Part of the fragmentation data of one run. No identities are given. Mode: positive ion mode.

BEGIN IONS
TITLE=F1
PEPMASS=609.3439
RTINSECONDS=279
609.3437 100
567.2982 3
END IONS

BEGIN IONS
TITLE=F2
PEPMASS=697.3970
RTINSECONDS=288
697.3980 100
END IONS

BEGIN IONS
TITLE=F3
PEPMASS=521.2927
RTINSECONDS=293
521.2916 100
199.0914 6
419.2222 5
463.2528 5
END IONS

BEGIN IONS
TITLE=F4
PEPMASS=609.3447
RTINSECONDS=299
609.3454 100
551.2996 2
271.1572 2
523.2750 2
END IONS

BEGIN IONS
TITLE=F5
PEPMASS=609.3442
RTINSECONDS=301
609.3444 100
133.0871 2
551.3105 2
END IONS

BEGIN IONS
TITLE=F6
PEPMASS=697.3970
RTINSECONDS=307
697.3959 100
END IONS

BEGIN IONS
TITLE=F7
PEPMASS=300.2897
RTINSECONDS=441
300.2900 100
104.0710 19
END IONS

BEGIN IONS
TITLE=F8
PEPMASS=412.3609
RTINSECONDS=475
153.0547 100
170.0814 92
152.0707 44
125.0597 21
124.0759 19
154.0592 14
282.2058 13
169.0982 10
171.0835 10
187.1060 10
299.2336 9
142.0863 5
110.0650 4
154.9344 3
136.9220 3
END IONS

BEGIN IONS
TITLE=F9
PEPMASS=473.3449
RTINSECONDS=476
473.3447 100
115.9649 14
117.9596 5
END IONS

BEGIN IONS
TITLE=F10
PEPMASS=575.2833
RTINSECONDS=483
575.2838 100
455.3318 15
177.1125 5
END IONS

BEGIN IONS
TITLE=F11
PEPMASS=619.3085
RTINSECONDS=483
619.3096 100
499.3592 8
539.3514 2
500.3685 2
END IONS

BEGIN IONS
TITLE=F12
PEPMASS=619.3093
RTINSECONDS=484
619.3096 100
499.3606 7
539.3527 2
239.0885 1
500.3638 1
END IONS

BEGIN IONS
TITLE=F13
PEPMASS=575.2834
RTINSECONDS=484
575.2839 100
455.3301 13
133.0861 13
177.1121 13
257.2444 6
327.2023 6
124.9926 6
495.3212 5
END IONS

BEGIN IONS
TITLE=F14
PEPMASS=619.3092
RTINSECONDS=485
619.3093 100
499.3600 6
133.0862 2
500.3582 2
539.3554 2
617.4303 1
142.9391 1
END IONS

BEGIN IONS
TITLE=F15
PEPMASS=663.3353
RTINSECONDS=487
663.3352 100
543.3874 8
661.3966 2
563.3992 2
562.4048 2
544.3918 2
END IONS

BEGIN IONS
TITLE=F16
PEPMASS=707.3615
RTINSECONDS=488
707.3608 100
606.4290 3
607.4339 3
587.3992 3
588.4264 3
605.4120 2
608.4351 2
END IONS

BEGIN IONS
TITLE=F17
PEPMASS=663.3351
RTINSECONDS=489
663.3345 100
133.0872 7
543.3862 6
177.1087 4
END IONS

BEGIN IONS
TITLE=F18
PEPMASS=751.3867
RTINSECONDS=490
751.3875 100
631.4341 7
650.4509 6
651.4526 5
652.4622 4
END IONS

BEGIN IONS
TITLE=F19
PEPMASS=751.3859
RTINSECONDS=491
751.3857 100
651.4517 5
631.4441 5
END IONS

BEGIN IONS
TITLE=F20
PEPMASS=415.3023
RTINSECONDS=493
415.3017 100
309.2790 10
132.1010 10
310.2844 3
END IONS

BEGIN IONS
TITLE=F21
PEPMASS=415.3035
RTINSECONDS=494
415.3026 100
132.1016 15
309.2789 13
310.2861 5
147.0418 4
END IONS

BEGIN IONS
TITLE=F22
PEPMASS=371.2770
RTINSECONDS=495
371.2755 100
310.3087 16
283.2630 11
311.3131 5
END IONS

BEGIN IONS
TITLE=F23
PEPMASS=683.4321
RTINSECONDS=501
683.4316 100
END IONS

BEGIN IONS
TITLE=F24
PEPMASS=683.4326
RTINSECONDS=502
683.4322 100
END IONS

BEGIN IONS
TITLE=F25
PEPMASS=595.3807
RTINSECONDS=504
595.3813 100
END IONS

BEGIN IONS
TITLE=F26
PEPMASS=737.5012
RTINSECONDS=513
737.5011 100
736.3369 4
END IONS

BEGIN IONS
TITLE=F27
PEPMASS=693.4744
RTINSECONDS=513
693.4754 100
133.0863 1
END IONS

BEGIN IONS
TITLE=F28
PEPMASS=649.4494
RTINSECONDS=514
649.4495 100
649.2888 1
END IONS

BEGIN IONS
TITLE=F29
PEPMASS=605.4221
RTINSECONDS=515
605.4238 100
299.0640 3
281.0499 2
END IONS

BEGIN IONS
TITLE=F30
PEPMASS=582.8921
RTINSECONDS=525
133.0864 100
377.2116 70
177.1122 64
333.1903 56
183.2075 54
166.0897 43
210.1162 39
144.0777 37
END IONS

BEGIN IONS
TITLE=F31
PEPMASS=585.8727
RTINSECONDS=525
585.8702 100
133.0834 7
289.1616 7
255.2320 7
421.2458 6
END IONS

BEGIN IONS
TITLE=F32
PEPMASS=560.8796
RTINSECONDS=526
177.1121 100
133.0876 87
333.1855 67
144.0751 67
166.0909 45
427.2071 35
377.2152 32
419.2238 27
399.2716 26
265.1601 25
463.2551 25
188.0993 22
END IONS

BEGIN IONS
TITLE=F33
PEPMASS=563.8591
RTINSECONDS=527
563.8599 100
561.3943 28
188.0983 10
133.0858 10
177.1103 7
377.2162 7
421.2407 6
166.0881 6
427.2143 5
END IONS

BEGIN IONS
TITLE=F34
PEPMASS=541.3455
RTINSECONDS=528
541.3449 100
340.3209 10
133.0844 6
333.1883 6
177.1123 5
377.2130 5
144.0778 4
289.1605 4
283.2633 3
334.1945 3
341.3316 3
166.0876 2
427.2076 2
539.8378 2
399.2711 2
419.2261 2
END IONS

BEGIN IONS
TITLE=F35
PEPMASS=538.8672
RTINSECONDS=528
133.0855 100
177.1114 43
340.3229 34
377.2141 27
144.0756 23
166.0890 22
289.1671 21
525.2827 19
333.1883 18
413.2832 14
146.0928 12
155.1012 11
481.2653 11
183.2118 11
419.2213 10
375.1978 10
END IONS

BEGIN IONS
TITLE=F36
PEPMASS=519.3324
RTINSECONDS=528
519.3320 100
517.3689 21
377.2173 8
177.1113 6
333.1854 6
133.0850 5
144.0768 5
162.9894 5
166.0886 4
516.8253 3
181.0021 3
359.2141 3
516.3250 3
221.1395 3
178.1158 3
419.2216 2
421.2422 2
375.2072 2
END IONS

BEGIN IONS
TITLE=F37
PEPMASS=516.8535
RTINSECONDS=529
177.1119 100
377.2154 85
333.1845 78
133.0858 72
144.0780 69
166.0894 67
289.1620 40
124.0823 31
375.2046 27
221.1413 26
265.1638 25
188.1023 24
331.1742 24
378.2200 24
183.2131 22
413.2858 22
385.2503 18
399.2716 18
233.0668 18
283.2609 17
END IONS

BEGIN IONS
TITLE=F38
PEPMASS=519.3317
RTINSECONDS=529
519.3309 100
517.3694 9
333.1867 7
133.0859 6
377.2169 5
177.1107 5
162.9901 5
188.1015 4
144.0767 3
516.8191 3
290.1653 3
516.3187 3
375.2149 3
399.2687 2
289.1580 2
160.9769 2
166.0894 2
443.2942 2
359.2083 2
199.0920 2
221.1370 1
421.2408 1
END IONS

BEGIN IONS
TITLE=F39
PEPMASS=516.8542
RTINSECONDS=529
177.1113 100
133.0856 76
166.0899 75
333.1891 61
144.0763 46
289.1633 45
221.1349 31
377.2101 24
419.2287 21
481.2591 17
134.0879 17
233.0680 17
283.2612 17
117.0934 16
210.1161 15
399.2673 14
421.2436 14
END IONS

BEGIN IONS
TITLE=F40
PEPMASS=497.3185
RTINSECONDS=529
497.3179 100
333.1863 7
177.1106 7
133.0856 6
494.8106 5
421.2371 4
377.2149 4
494.3000 3
144.0786 3
287.1422 3
289.1745 3
375.2013 3
481.2620 3
378.2137 3
102.0656 3
413.2863 2
495.3126 2
419.2258 2
END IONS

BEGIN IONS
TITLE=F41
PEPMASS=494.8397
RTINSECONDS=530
133.0859 100
177.1119 95
333.1876 50
377.2151 38
375.1940 33
144.0748 28
481.2679 26
166.0881 26
427.2081 26
419.2230 22
261.1309 22
134.0891 21
463.2547 19
429.2827 19
155.0941 16
174.0733 15
124.0762 15
131.0721 15
221.1375 14
188.1064 14
457.3009 14
END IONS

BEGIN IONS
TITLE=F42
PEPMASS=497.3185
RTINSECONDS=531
497.3177 100
166.0880 8
144.0759 6
333.1876 6
177.1121 6
133.0854 6
289.1607 6
494.8190 4
377.2112 3
481.2626 3
427.2084 3
334.1897 3
494.3095 3
463.2454 3
399.2735 2
421.2458 2
210.1078 2
178.1123 2
419.2279 2
END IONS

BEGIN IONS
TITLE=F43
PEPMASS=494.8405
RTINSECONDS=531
133.0864 100
177.1117 73
333.1861 59
144.0759 51
377.2107 30
289.1604 28
443.2994 24
481.2636 24
166.0879 24
421.2378 20
435.2233 18
419.2233 18
375.2027 17
217.1056 16
271.2648 16
427.2078 16
183.2098 15
287.1411 15
END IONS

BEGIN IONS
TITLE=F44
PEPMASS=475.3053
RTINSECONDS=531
475.3040 100
473.3445 15
144.0773 9
333.1890 8
289.1600 6
472.7960 6
377.2102 5
472.3000 5
166.0921 4
133.0847 4
177.1114 3
450.2902 3
311.2954 2
429.2859 2
375.1946 2
END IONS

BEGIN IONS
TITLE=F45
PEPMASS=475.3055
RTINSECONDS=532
475.3038 100
473.3420 7
133.0856 6
333.1861 5
177.1118 4
289.1622 4
144.0768 3
331.1706 2
473.2343 2
188.1020 2
377.2169 2
413.2919 2
437.2298 2
457.3134 2
472.8016 2
472.2310 2
END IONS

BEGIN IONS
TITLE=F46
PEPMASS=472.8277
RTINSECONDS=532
471.2349 100
133.0840 35
177.1110 34
333.1877 25
144.0768 20
142.9376 16
289.1635 15
399.2694 14
375.1946 12
221.1357 11
471.3249 11
377.2172 11
391.2813 10
311.2913 10
166.0900 9
188.1037 9
265.1611 9
134.0907 9
287.1481 9
334.1858 9
421.2348 8
233.0691 8
END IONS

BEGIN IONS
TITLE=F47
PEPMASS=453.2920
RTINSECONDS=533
453.2903 100
370.2976 9
177.1096 7
133.0863 4
369.2989 4
377.2165 4
450.7911 3
144.0751 3
289.1559 3
371.3055 3
451.2815 3
399.2817 3
450.2696 3
END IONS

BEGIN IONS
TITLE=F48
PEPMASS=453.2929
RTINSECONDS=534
453.2930 100
370.3010 12
369.2967 8
133.0848 6
450.7832 6
166.0877 5
144.0775 5
371.3042 4
289.1634 4
177.1160 4
333.1924 3
END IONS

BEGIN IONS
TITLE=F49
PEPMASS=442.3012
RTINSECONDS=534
309.2789 100
133.0837 37
333.1962 36
151.0934 35
310.2826 28
177.1158 26
347.3145 18
END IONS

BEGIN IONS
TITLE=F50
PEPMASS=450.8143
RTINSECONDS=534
369.2969 100
370.2995 23
133.0873 5
437.2383 2
333.1893 2
177.1109 2
371.3025 2
END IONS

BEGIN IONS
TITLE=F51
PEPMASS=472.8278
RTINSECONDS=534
471.2357 100
142.9389 12
391.2805 6
133.0874 6
144.0759 6
END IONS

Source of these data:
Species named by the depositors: Homo sapiens
MS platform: maXis
Health: asthma
Material: child mattress dust
Project: Mattress Dust
